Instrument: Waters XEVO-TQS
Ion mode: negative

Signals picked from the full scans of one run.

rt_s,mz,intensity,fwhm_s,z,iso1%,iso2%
147,169.222,3.1e6,35,-,-,-
147,161.922,2.9e6,18,-,-,-
147,136.499,2.9e6,29,-,-,-
147,137.075,2.8e6,12,-,-,-
147,60.418,2.7e6,12,-,-,-
147,310.672,2.3e6,27,-,-,-
147,296.970,2.2e6,33,-,-,-
147,168.646,2.2e6,41,-,-,-
147,334.619,2.1e6,24,-,-,-
147,161.538,2.0e6,51,-,-,-
147,124.139,1.8e6,20,-,-,-
147,114.726,1.4e6,24,-,-,-
147,254.901,1.3e6,20,-,-,-
149,61.763,1.0e7,14,-,-,-
149,61.122,8.8e6,16,-,-,-
149,60.738,8.7e6,16,-,-,-
149,60.930,7.8e6,18,-,-,-
149,61.635,7.3e6,14,-,-,-
149,60.674,6.7e6,14,-,-,-
149,60.802,6.3e6,16,-,-,-
149,60.610,5.3e6,16,-,-,-
149,172.680,4.2e6,20,-,-,-
149,206.171,4.1e6,20,-,-,-
149,204.186,3.1e6,12,-,-,-
149,234.346,3.0e6,16,-,-,-
149,161.410,2.3e6,12,-,-,-
149,155.006,2.2e6,20,-,-,-
149,296.649,2.1e6,31,-,-,-
149,297.226,2.0e6,53,-,-,-
149,236.972,1.9e6,18,-,-,-
149,297.354,1.7e6,59,-,-,-
149,255.285,1.7e6,18,-,-,-
149,339.421,1.4e6,22,-,-,-
151,136.435,6.2e6,18,-,-,-
151,324.759,3.1e6,14,-,-,-
151,325.719,2.9e6,37,-,-,-
151,233.258,2.8e6,18,-,-,-
151,161.474,2.3e6,10,-,-,-
151,154.942,2.1e6,12,-,-,-
151,314.194,2.1e6,29,-,-,-
151,294.921,2.1e6,10,-,-,-
151,114.982,1.9e6,20,-,-,-
151,155.134,1.9e6,37,-,-,-
151,255.157,1.9e6,10,-,-,-
151,97.114,1.8e6,14,-,-,-
151,313.425,1.8e6,14,-,-,-
153,234.474,3.5e6,75,-,-,-
153,297.162,2.5e6,18,-,-,-
153,313.489,1.6e6,29,-,-,-
153,294.600,1.6e6,29,-,-,-
153,255.029,1.5e6,16,-,-,-
155,213.023,2.0e6,24,-,-,-
155,312.657,1.6e6,20,-,-,-
155,240.878,1.4e6,12,-,-,-
157,203.546,3.5e6,51,-,-,-
159,297.034,2.2e6,71,-,-,-
161,208.028,2.3e6,20,-,-,-
161,155.262,2.0e6,24,-,-,-
161,314.066,1.8e6,10,-,-,-
161,219.106,1.8e6,20,-,-,-
161,313.938,1.8e6,24,-,-,-
161,206.876,1.3e6,10,-,-,-
161,313.361,1.2e6,20,-,-,-
161,207.388,1.2e6,14,-,-,-
163,154.686,2.5e6,61,-,-,-
163,232.297,2.4e6,6,-,-,-
163,313.874,2.4e6,18,-,-,-
163,155.326,1.4e6,20,-,-,-
163,189.650,1.4e6,16,-,-,-
163,136.755,1.2e6,16,-,-,-
165,320.789,1.8e7,6,-,-,-
165,61.763,9.8e6,16,-,-,-
165,61.891,8.5e6,14,-,-,-
165,61.443,5.3e6,14,-,-,-
165,233.258,1.9e6,20,-,-,-
165,207.708,1.8e6,18,-,-,-
165,212.703,1.4e6,14,-,-,-
165,339.485,1.1e6,16,-,-,-
167,60.738,9.1e6,10,-,-,-
167,60.674,8.9e6,8,-,-,-
167,60.802,8.5e6,12,-,-,-
167,61.635,8.5e6,14,-,-,-
167,60.930,8.2e6,12,-,-,-
167,61.699,8.0e6,14,-,-,-
167,61.571,8.0e6,16,-,-,-
167,61.122,7.8e6,14,-,-,-
167,61.058,7.7e6,12,-,-,-
167,60.994,7.3e6,12,-,-,-
167,61.251,6.1e6,12,-,-,-
167,206.235,3.7e6,20,-,-,-
167,132.401,2.6e6,31,-,-,-
167,132.529,2.4e6,14,-,-,-
167,137.075,2.2e6,14,-,-,-
167,310.864,2.1e6,41,-,-,-
167,311.312,2.1e6,22,-,-,-
167,219.042,2.0e6,37,-,-,-
167,136.563,2.0e6,18,-,-,-
167,218.722,1.9e6,20,-,-,-
167,334.619,1.8e6,18,-,-,-
167,218.978,1.8e6,20,-,-,-
